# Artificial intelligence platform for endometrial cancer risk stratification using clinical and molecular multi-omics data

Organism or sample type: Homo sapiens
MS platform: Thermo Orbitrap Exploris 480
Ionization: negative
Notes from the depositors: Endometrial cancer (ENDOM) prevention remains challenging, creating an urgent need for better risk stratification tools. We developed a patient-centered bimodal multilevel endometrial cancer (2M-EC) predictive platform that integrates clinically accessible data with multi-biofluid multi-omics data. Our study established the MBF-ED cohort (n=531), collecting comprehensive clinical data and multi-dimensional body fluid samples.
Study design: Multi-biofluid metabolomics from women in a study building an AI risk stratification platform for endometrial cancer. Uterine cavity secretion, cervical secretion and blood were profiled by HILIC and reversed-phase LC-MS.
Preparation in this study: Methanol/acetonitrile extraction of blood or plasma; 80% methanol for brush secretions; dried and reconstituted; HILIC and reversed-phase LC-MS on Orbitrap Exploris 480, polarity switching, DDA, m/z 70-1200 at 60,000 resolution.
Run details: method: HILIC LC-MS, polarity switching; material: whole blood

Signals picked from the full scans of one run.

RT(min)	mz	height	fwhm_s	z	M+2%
0.66	268.997	2.9e7	3	-	-
0.66	551.305	1.7e7	3	1	-
0.66	397.332	1.3e7	3	-	-
0.66	391.180	1.3e7	3	-	-
0.66	429.232	1.2e7	3	-	-
0.66	381.337	1.2e7	2	-	-
0.66	425.400	1.2e7	3	-	-
0.66	311.169	1.0e7	5	-	-
0.66	295.264	9.7e6	5	-	-
0.66	70.313	9.4e6	3	-	-
0.66	487.087	9.0e6	7	-	-
0.66	299.061	8.6e6	4	-	-
0.67	246.075	9.6e8	3	2	-
0.67	283.264	6.4e8	3	1	2
0.67	411.384	1.0e8	3	1	-
0.67	301.217	7.8e7	3	1	-
0.67	247.072	6.5e7	3	-	-
0.67	189.034	3.2e7	3	-	-
0.67	429.195	2.9e7	4	1	-
0.67	395.189	2.4e7	3	-	-
0.67	423.384	2.2e7	3	1	-
0.67	240.075	1.3e7	4	-	-
0.67	433.368	1.1e7	4	-	-
0.67	353.270	1.0e7	3	-	-
0.68	279.233	5.2e9	3	1	1
0.68	385.169	5.0e8	4	1	3
0.68	397.368	8.5e7	3	1	-
0.68	409.369	6.1e7	3	1	-
0.68	269.249	4.2e7	3	-	-
0.68	421.369	2.9e7	3	-	-
0.68	267.233	2.5e7	3	-	-
0.68	407.353	2.4e7	3	1	-
0.68	469.332	1.2e7	3	1	-
0.68	233.057	1.1e7	4	-	-
0.70	255.233	3.9e9	3	1	1
0.70	277.217	5.9e8	3	1	-
0.70	253.217	5.6e8	3	1	6
0.70	222.992	1.5e8	3	1	-
0.70	232.059	1.0e8	3	2	-
0.70	299.259	9.1e7	2	-	-
0.70	175.018	8.7e7	2	-	-
0.70	445.190	7.9e7	3	-	-
0.70	297.243	5.5e7	4	1	-
0.70	157.087	4.5e7	2	-	-
0.70	355.285	1.5e7	2	-	-
0.70	515.304	1.3e7	3	-	-
0.70	208.028	1.3e7	2	-	-
0.70	247.083	1.3e7	3	-	-
0.70	167.979	1.0e7	4	-	-
0.70	427.379	9.5e6	3	-	-
0.70	275.202	8.4e6	3	-	-
0.70	339.254	8.3e6	3	-	-
0.71	271.228	2.8e8	2	1	-
0.71	295.957	1.9e8	3	-	-
0.71	297.954	7.2e7	3	-	-
0.71	397.169	6.2e7	3	1	-
0.71	313.238	5.1e7	4	-	-
0.71	283.957	4.3e7	2	-	-
0.71	251.202	3.1e7	3	-	-
0.71	295.228	2.8e7	3	-	-
0.71	249.186	2.7e7	2	-	-
0.71	225.222	2.2e7	2	-	-
0.71	269.212	1.3e7	2	-	-
0.71	437.363	1.1e7	6	1	-
0.71	293.212	8.4e6	5	-	-
0.72	227.201	4.5e8	2	-	-
0.72	387.185	1.7e8	3	1	-
0.72	225.186	8.3e7	3	-	-
0.72	223.170	6.4e7	2	-	-
0.72	377.200	2.5e7	3	-	-
0.72	116.928	1.8e7	7	-	-
0.72	399.185	1.3e7	4	-	-
0.72	300.637	1.1e7	4	-	-
0.72	641.442	8.6e6	4	-	-
0.73	199.170	7.1e7	2	-	-
0.73	333.185	5.0e7	2	-	-
0.73	78.919	4.3e7	3	-	-
0.73	360.196	4.0e7	2	-	-
0.73	101.061	2.9e7	3	-	-
0.73	441.395	2.8e7	3	-	-
0.73	439.379	1.8e7	3	1	-
0.73	233.067	1.8e7	4	2	-
0.74	129.056	2.6e9	2	-	-
0.74	279.614	1.6e8	3	2	-
0.74	437.150	3.7e7	3	-	-
0.74	480.277	1.9e7	3	-	-
0.74	431.316	1.6e7	6	1	-
0.74	131.060	1.5e7	3	-	-
0.74	583.255	1.3e7	3	-	-
0.74	85.066	1.2e7	3	-	-
0.74	447.312	1.1e7	3	-	-
0.74	439.146	1.0e7	3	-	-
0.74	431.211	8.6e6	5	-	-
0.75	280.622	1.3e8	3	2	-
0.75	185.118	3.5e7	3	1	-
0.75	221.131	3.1e7	2	-	-
0.75	427.216	2.3e7	3	-	-
0.75	425.200	2.2e7	4	-	-
0.75	455.247	2.0e7	3	-	-
0.75	248.080	1.9e7	2	-	-
